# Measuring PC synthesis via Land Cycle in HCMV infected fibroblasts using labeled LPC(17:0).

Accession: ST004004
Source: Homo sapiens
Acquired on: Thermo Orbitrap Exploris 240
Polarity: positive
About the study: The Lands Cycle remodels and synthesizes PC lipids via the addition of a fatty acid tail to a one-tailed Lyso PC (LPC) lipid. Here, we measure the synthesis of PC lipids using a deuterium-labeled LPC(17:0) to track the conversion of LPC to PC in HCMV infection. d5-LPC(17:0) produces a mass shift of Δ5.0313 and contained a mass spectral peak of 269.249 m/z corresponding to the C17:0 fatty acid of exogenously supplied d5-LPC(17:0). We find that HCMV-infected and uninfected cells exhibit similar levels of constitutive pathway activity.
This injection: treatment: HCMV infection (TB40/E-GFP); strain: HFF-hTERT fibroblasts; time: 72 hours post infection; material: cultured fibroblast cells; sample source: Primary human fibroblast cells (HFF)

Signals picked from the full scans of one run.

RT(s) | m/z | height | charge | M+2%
674 | 936.8028 | 8.2e4 | 1 | -
674 | 894.7547 | 1.2e6 | 1 | 25
674 | 899.7099 | 3.4e5 | 1 | -
676 | 866.8157 | 1.9e5 | 1 | 22
676 | 783.7267 | 1.7e5 | 1 | -
676 | 848.7704 | 8.7e4 | - | -
676 | 806.7234 | 8.4e5 | 1 | 22
676 | 830.7235 | 1.4e5 | - | -
677 | 811.6787 | 2.5e5 | 1 | -
677 | 811.7552 | 2.0e5 | 1 | -
677 | 895.8477 | 1.4e5 | 1 | -
678 | 885.6730 | 8.8e5 | 1 | 25
678 | 863.6912 | 7.2e5 | 1 | 21
678 | 950.7953 | 7.0e5 | 1 | 23
678 | 890.8170 | 6.6e5 | 1 | 27
678 | 922.7647 | 4.5e5 | 1 | 23
678 | 852.8014 | 3.8e5 | 1 | 26
678 | 907.7284 | 2.9e5 | 1 | 24
678 | 936.7777 | 1.4e5 | 1 | -
678 | 778.7438 | 1.2e5 | 1 | -
678 | 773.6629 | 1.1e5 | 1 | -
678 | 901.6471 | 9.9e4 | 1 | -
678 | 768.7077 | 4.5e5 | 1 | 24
678 | 839.7884 | 8.3e4 | - | -
680 | 1425.3909 | 1.6e5 | 1 | 90
680 | 1424.3919 | 1.1e5 | - | -
680 | 425.1741 | 8.1e4 | - | -
681 | 369.3516 | 8.6e4 | - | -
683 | 799.7546 | 1.5e5 | 1 | -
683 | 883.8481 | 1.2e5 | 1 | -
683 | 837.7705 | 2.5e5 | 1 | -
683 | 976.9746 | 8.3e4 | 1 | -
684 | 794.7233 | 9.9e5 | 1 | 19
684 | 878.8171 | 6.9e5 | 1 | 24
684 | 917.8363 | 5.1e5 | - | -
684 | 864.7951 | 1.7e5 | - | -
684 | 875.8539 | 1.4e5 | 1 | 31
684 | 836.7710 | 1.1e5 | - | -
684 | 837.6946 | 2.5e5 | - | -
685 | 799.6787 | 2.5e5 | 1 | 28
